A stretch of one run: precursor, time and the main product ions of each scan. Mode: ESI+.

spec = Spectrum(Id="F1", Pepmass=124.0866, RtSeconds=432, peaks=[(124.0861, 1.00)])

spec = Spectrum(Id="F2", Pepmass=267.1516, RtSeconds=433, peaks=[(114.0976, 0.91), (207.1015, 1.00), (207.1991, 0.59), (221.1833, 0.54), (249.1155, 0.50)])

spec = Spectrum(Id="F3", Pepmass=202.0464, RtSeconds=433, peaks=[(156.1341, 0.09), (161.0867, 0.10), (184.1279, 0.16), (202.0499, 1.00)])

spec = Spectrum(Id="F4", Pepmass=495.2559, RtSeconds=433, peaks=[(165.1200, 0.13), (177.1192, 0.14), (281.0849, 0.16), (430.3662, 0.14), (439.1837, 0.20), (453.3305, 0.17), (474.3947, 0.13), (493.3412, 0.77), (493.4630, 0.14), (495.2583, 1.00)])

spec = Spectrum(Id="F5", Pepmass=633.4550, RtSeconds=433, peaks=[(191.1767, 0.30), (217.1436, 0.33), (329.2198, 0.31), (336.9731, 0.31), (337.0827, 0.49), (479.2556, 0.29), (594.3842, 0.41), (616.3356, 0.32), (631.3441, 0.61), (631.4188, 1.00)])

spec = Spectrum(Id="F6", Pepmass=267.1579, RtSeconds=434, peaks=[(83.9352, 0.15), (165.1633, 0.13), (177.1377, 0.11), (231.1437, 0.11), (241.1519, 0.05), (267.1549, 1.00)])

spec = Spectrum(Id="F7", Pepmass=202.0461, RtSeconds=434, peaks=[(174.0635, 1.00)])

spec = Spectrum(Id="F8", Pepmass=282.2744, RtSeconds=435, peaks=[(83.0882, 0.81), (135.1141, 0.66), (156.1475, 0.66), (171.1367, 1.00), (219.1897, 0.65), (247.2222, 0.82), (247.2431, 0.81), (263.2460, 0.71), (265.2490, 0.65), (266.2545, 0.65)])

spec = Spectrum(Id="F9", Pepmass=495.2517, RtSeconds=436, peaks=[(105.0700, 0.03), (217.0500, 0.02), (250.9637, 0.02), (289.1850, 0.03), (383.1299, 0.05), (439.1567, 0.04), (439.1905, 0.13), (440.2003, 0.02), (493.3296, 0.05), (495.2542, 1.00)])

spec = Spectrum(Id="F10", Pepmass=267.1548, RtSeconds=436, peaks=[(155.0886, 0.09), (163.0536, 0.09), (179.0171, 0.13), (185.1421, 0.11), (226.9963, 0.12), (248.2429, 0.11), (251.1284, 0.16), (265.1204, 0.11), (265.1474, 0.11), (267.1536, 1.00)])

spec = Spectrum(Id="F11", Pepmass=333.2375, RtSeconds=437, peaks=[(121.1061, 0.13), (135.1118, 0.05), (149.0629, 0.30), (189.1145, 0.07), (207.0451, 0.08), (227.1799, 0.07), (252.0653, 0.10), (297.1837, 0.06), (333.2379, 1.00)])

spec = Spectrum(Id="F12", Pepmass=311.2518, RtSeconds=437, peaks=[(81.0699, 0.22), (105.0690, 0.12), (109.1039, 0.14), (137.1017, 0.13), (141.1250, 0.14), (153.1226, 0.13), (177.1621, 0.15), (183.1298, 0.12), (243.2102, 0.19), (279.2306, 1.00)])

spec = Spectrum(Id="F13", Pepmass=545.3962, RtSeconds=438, peaks=[(167.0842, 0.03), (189.1623, 0.03), (233.0849, 0.11), (337.0498, 0.07), (337.1044, 0.32), (386.3181, 0.04), (403.2427, 0.03), (543.2963, 0.04), (543.4266, 0.04), (545.3989, 1.00)])

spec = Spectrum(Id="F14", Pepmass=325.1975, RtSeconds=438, peaks=[(123.1125, 0.05), (151.1428, 0.05), (163.1454, 0.06), (195.0958, 0.05), (195.1677, 0.05), (228.2081, 0.06), (229.1888, 0.05), (285.0764, 0.06), (307.1856, 0.07), (325.2004, 1.00)])

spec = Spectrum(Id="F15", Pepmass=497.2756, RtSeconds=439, peaks=[(170.8292, 0.12), (181.1254, 0.14), (261.1169, 0.18), (365.1799, 0.24), (385.0909, 0.14), (385.1313, 0.15), (441.1988, 0.27), (495.2540, 1.00), (495.3120, 0.13), (495.3727, 0.19)])

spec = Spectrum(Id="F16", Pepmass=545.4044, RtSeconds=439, peaks=[(133.0659, 0.11), (174.0956, 0.12), (185.1160, 0.15), (233.0798, 0.30), (233.2224, 0.10), (247.1247, 0.12), (329.2529, 0.14), (337.0032, 0.11), (337.1014, 1.00), (545.4012, 0.51)])

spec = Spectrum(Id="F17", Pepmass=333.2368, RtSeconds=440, peaks=[(97.0270, 0.18), (127.1317, 0.14), (149.0219, 0.18), (149.0591, 0.83), (150.0541, 0.33), (150.0698, 0.24), (259.1590, 0.18), (297.1478, 0.12), (315.1384, 0.14), (333.2352, 1.00)])

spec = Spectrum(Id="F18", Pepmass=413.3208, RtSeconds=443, peaks=[(95.0833, 0.08), (135.1155, 0.10), (201.1638, 0.07), (221.1089, 0.09), (263.2589, 0.07), (275.2742, 0.11), (393.3251, 0.09), (411.2725, 0.10), (411.3430, 0.13), (413.3213, 1.00)])

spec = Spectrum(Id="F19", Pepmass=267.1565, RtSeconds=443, peaks=[(101.0984, 0.11), (167.1407, 0.13), (181.0867, 0.10), (233.2228, 0.09), (249.1139, 0.10), (249.1337, 0.08), (251.1981, 0.09), (267.1540, 1.00)])

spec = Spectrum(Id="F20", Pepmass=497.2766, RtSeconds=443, peaks=[(259.1675, 0.33), (277.2131, 1.00), (383.1310, 0.33), (385.1121, 0.37), (385.1509, 0.37), (438.3382, 0.43), (441.2173, 0.68), (493.2693, 0.40), (495.2223, 0.61), (495.2702, 0.34)])

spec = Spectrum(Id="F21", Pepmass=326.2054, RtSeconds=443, peaks=[(113.1099, 0.23), (121.1126, 0.28), (125.1386, 0.36), (181.1437, 0.23), (188.9586, 0.32), (249.2520, 0.28), (269.1224, 0.77), (283.7500, 0.25), (309.2787, 0.24), (326.2028, 1.00)])

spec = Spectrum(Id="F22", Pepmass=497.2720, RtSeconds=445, peaks=[(95.0831, 0.32), (109.0994, 0.23), (152.0980, 0.25), (165.0863, 0.22), (229.0957, 0.23), (277.2152, 0.24), (295.2146, 0.39), (441.2027, 0.23), (495.3698, 0.21), (497.2711, 1.00)])

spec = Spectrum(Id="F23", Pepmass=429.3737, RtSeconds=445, peaks=[(95.0856, 0.42), (179.0313, 0.37), (185.1345, 0.41), (189.1697, 0.32), (217.1998, 0.37), (225.1593, 0.43), (395.3629, 0.47), (411.3366, 0.37), (413.3575, 0.39), (427.3036, 1.00)])

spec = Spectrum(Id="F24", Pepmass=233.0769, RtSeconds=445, peaks=[(192.0952, 0.06), (233.0766, 1.00)])

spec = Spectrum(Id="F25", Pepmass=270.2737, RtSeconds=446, peaks=[(115.1128, 1.00), (121.1174, 0.20), (191.1677, 0.54), (201.1261, 0.42), (205.2024, 0.28), (210.1967, 0.62), (213.1714, 0.77), (223.0406, 0.12)])

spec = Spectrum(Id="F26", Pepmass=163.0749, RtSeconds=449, peaks=[(105.0337, 0.25), (163.0770, 1.00)])

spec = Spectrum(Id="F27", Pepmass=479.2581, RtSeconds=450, peaks=[(169.0984, 0.15), (177.0317, 0.14), (219.1440, 0.16), (257.1774, 0.15), (295.2025, 0.21), (342.2594, 0.16), (399.3125, 0.14), (422.3462, 0.14), (477.2868, 0.28), (479.2551, 1.00)])

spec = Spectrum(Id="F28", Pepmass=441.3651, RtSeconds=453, peaks=[(95.0828, 0.29), (109.1054, 0.48), (217.1627, 0.49), (235.1669, 0.43), (405.3501, 0.53), (406.3533, 0.33), (423.3663, 0.60), (424.3528, 0.39), (425.3587, 0.39), (441.3641, 1.00)])

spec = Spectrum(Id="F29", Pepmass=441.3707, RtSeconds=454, peaks=[(179.1417, 0.24), (219.1782, 0.23), (235.1644, 0.24), (245.1929, 0.23), (269.2171, 0.33), (405.3419, 0.74), (423.3579, 0.85), (424.3383, 0.38), (424.3723, 0.23), (441.3665, 1.00)])

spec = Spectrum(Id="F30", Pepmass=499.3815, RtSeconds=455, peaks=[(175.1508, 0.58), (189.1705, 1.00), (191.1739, 0.57), (235.1755, 0.41), (249.1829, 0.88), (250.1779, 0.42), (261.1221, 0.40), (343.2796, 0.44), (497.2844, 0.44), (497.8306, 0.51)])

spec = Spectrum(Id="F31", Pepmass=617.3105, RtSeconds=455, peaks=[(179.0701, 0.08), (259.0276, 0.08), (269.1264, 0.09), (315.1006, 0.16), (317.1727, 0.06), (331.0914, 0.07), (389.1669, 0.06), (561.2339, 0.08), (615.4326, 0.14), (617.3071, 1.00)])

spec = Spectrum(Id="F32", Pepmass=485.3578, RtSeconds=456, peaks=[(189.1680, 0.56), (191.1823, 0.76), (213.1161, 0.55), (231.1235, 0.60), (233.1586, 0.69), (313.2733, 0.98), (425.3401, 0.82), (469.3342, 0.59), (469.3661, 1.00), (483.3475, 0.75)])

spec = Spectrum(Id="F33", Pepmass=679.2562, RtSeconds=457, peaks=[(309.2754, 0.09), (337.1012, 0.41), (338.1146, 0.06), (365.1366, 1.00), (366.1366, 0.21), (367.1317, 0.05), (677.4258, 0.07)])

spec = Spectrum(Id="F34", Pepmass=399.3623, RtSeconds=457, peaks=[(93.0686, 0.54), (135.1170, 0.61), (159.1109, 0.89), (177.0777, 0.59), (179.1101, 0.50), (229.1719, 0.52), (381.3193, 0.59), (381.3592, 0.74), (383.3307, 0.55), (397.3031, 1.00)])

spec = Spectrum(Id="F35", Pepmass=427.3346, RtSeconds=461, peaks=[(95.0527, 0.18), (153.0734, 0.10), (189.1331, 0.08), (217.1931, 0.07), (295.1973, 0.07), (407.3443, 0.13), (409.2864, 0.12), (411.3739, 0.06), (425.3422, 0.21), (427.3376, 1.00)])

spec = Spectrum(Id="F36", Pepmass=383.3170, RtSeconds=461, peaks=[(96.0501, 0.09), (101.0599, 0.11), (192.1609, 0.09), (236.1335, 0.08), (263.2114, 0.09), (365.3248, 0.07), (367.2975, 0.08), (381.1155, 0.09), (381.3385, 0.11), (383.3115, 1.00)])

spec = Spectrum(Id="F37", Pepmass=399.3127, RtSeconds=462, peaks=[(97.0661, 1.00), (109.0998, 0.17), (125.0603, 0.34), (143.0679, 0.79), (199.0758, 0.16), (239.2363, 0.33), (268.2599, 0.16), (381.2922, 0.27), (381.3374, 0.21), (397.2979, 0.27)])

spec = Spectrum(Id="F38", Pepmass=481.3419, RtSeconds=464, peaks=[(95.0532, 0.07), (95.0838, 0.07), (157.1238, 0.08), (217.0250, 0.10), (261.0884, 0.07), (367.2133, 0.09), (461.3950, 0.13), (479.2704, 0.12), (479.3226, 0.10), (481.3477, 1.00)])

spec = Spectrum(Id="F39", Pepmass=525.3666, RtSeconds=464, peaks=[(163.1082, 0.12), (196.1556, 0.07), (197.9787, 0.06), (259.0974, 0.07), (264.0597, 0.07), (267.1151, 0.09), (509.2633, 0.06), (523.2456, 0.08), (523.3598, 1.00), (525.3729, 0.81)])

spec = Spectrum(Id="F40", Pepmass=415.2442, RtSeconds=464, peaks=[(97.0667, 0.17), (141.1208, 0.06), (159.1195, 0.07), (163.1211, 0.08), (267.2713, 0.08), (301.1968, 0.07), (309.1983, 0.09), (309.2681, 0.13), (397.3328, 0.11), (415.2445, 1.00)])

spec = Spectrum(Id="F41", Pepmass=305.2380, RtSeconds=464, peaks=[(93.0690, 0.11), (107.0687, 0.06), (109.0916, 0.08), (247.1290, 0.10), (289.1407, 0.10), (303.1378, 0.07), (303.2398, 0.11), (305.2403, 1.00)])

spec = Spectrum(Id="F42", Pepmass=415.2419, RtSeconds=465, peaks=[(95.0836, 0.05), (97.0620, 0.17), (209.2054, 0.08), (255.1994, 0.05), (309.2722, 0.13), (377.3288, 0.07), (399.3327, 0.11), (413.3304, 0.08), (413.3802, 0.10), (415.2466, 1.00)])

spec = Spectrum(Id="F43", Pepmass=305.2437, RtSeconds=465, peaks=[(86.0949, 0.27), (145.0881, 0.38), (189.1604, 0.19), (193.1909, 0.14), (287.1552, 0.12), (305.2466, 1.00)])

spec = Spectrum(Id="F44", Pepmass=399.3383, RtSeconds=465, peaks=[(97.0626, 1.00), (100.0686, 0.72), (121.1030, 0.60), (203.1579, 0.57), (267.2729, 0.60), (365.1905, 0.77), (380.3409, 0.62), (381.3220, 0.69), (382.3508, 0.58), (384.3456, 0.56)])

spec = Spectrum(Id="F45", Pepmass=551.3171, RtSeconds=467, peaks=[(251.1608, 0.07), (263.0139, 0.08), (293.1642, 0.07), (339.1070, 0.07), (421.1659, 0.09), (477.2338, 0.09), (495.2321, 0.09), (549.3006, 0.07), (549.3781, 0.14), (551.3112, 1.00)])

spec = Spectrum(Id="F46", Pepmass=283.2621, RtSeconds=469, peaks=[(95.0821, 0.37), (99.1102, 0.30), (125.0919, 0.32), (157.1225, 0.63), (181.1528, 0.55), (247.2384, 0.57), (249.2385, 0.43), (265.2162, 0.42), (265.2560, 1.00), (283.2585, 0.51)])

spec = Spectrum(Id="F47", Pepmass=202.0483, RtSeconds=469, peaks=[(184.1689, 1.00), (200.1729, 0.96)])

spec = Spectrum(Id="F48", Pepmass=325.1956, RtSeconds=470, peaks=[(121.1005, 0.05), (153.1317, 0.04), (227.1485, 0.06), (231.1500, 0.04), (237.2123, 0.05), (247.2462, 0.07), (269.1468, 0.04), (283.2540, 0.04), (323.2728, 0.05), (325.1967, 1.00)])

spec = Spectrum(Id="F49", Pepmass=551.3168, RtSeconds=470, peaks=[(251.1242, 0.04), (259.1554, 0.04), (275.2048, 0.04), (279.1867, 0.04), (341.2714, 0.04), (350.1982, 0.04), (451.2641, 0.05), (549.3187, 0.09), (549.3839, 0.11), (551.3157, 1.00)])

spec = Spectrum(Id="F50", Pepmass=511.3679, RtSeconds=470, peaks=[(189.0797, 0.22), (203.1713, 0.65), (248.1513, 0.25), (255.1187, 0.28), (256.2659, 0.42), (317.2013, 0.23), (391.3258, 0.22), (452.3606, 0.27), (509.3832, 1.00), (511.3675, 0.83)])

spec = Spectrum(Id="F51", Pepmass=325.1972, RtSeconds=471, peaks=[(123.1147, 0.01), (137.0045, 0.04), (247.2387, 0.04), (269.1357, 0.06), (278.2884, 0.03), (293.2927, 0.03), (307.2519, 0.04), (323.1496, 0.03), (323.2369, 0.02), (325.1994, 1.00)])

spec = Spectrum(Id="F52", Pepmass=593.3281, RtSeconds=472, peaks=[(191.0653, 0.05), (273.2151, 0.05), (337.1163, 0.05), (537.2331, 0.09), (537.2731, 0.19), (573.4290, 0.06), (591.3217, 0.06), (591.3561, 0.06), (591.3952, 0.06), (593.3235, 1.00)])

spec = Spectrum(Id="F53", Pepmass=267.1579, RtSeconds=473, peaks=[(238.2212, 0.70), (265.1479, 0.96), (265.2713, 1.00)])

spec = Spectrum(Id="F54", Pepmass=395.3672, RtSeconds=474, peaks=[(133.0992, 0.23), (157.0863, 0.27), (159.1110, 0.30), (185.1258, 0.20), (189.1568, 0.20), (254.0771, 0.22), (255.1875, 0.22), (271.2325, 0.20), (393.3158, 0.24), (395.3652, 1.00)])

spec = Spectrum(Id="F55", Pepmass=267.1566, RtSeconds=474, peaks=[(226.1240, 0.08), (249.1185, 0.11), (249.1406, 0.12), (265.1478, 0.11), (267.1548, 1.00)])

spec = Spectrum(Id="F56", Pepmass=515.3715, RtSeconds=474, peaks=[(247.1664, 0.21), (395.3268, 0.27), (396.3330, 0.18), (497.3348, 0.19), (512.4338, 0.35), (513.2891, 0.17), (513.3192, 0.22), (513.3812, 0.23), (513.4365, 0.22), (515.3713, 1.00)])

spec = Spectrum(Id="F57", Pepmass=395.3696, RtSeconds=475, peaks=[(105.0710, 0.62), (119.0842, 0.38), (157.0805, 0.44), (159.1159, 0.58), (197.1372, 0.58), (315.2863, 0.43), (377.3202, 0.68), (393.2642, 0.41), (393.2981, 0.79), (393.3529, 1.00)])

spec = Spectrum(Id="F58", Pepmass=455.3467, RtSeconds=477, peaks=[(107.0759, 0.28), (110.1059, 0.22), (124.1240, 0.23), (175.1516, 0.20), (224.0491, 0.23), (249.1815, 0.22), (401.2287, 0.21), (407.3268, 0.28), (435.3824, 0.21), (453.3255, 1.00)])

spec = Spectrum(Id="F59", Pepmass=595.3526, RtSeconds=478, peaks=[(176.0869, 0.15), (245.1838, 0.15), (281.1738, 0.21), (293.1375, 0.18), (465.2218, 0.17), (539.2735, 0.45), (557.3839, 0.15), (593.3337, 1.00), (593.3974, 0.30), (593.4522, 0.29)])

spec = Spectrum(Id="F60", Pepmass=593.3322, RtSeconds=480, peaks=[(89.0616, 0.11), (114.0216, 0.11), (215.1103, 0.09), (233.1249, 0.09), (395.3720, 0.10), (537.2379, 0.09), (538.2287, 0.16), (590.5146, 0.10), (591.3946, 0.16), (593.3270, 1.00)])

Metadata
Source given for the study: environmental samples
MS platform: maXis
Treatment: cadaver decomposition
Material: soil swab near human cadaver
Setting: temperate forest facility
Method: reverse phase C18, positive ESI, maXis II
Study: Postmortem interval prediction using metabolomics - Soil samples during body decomposition
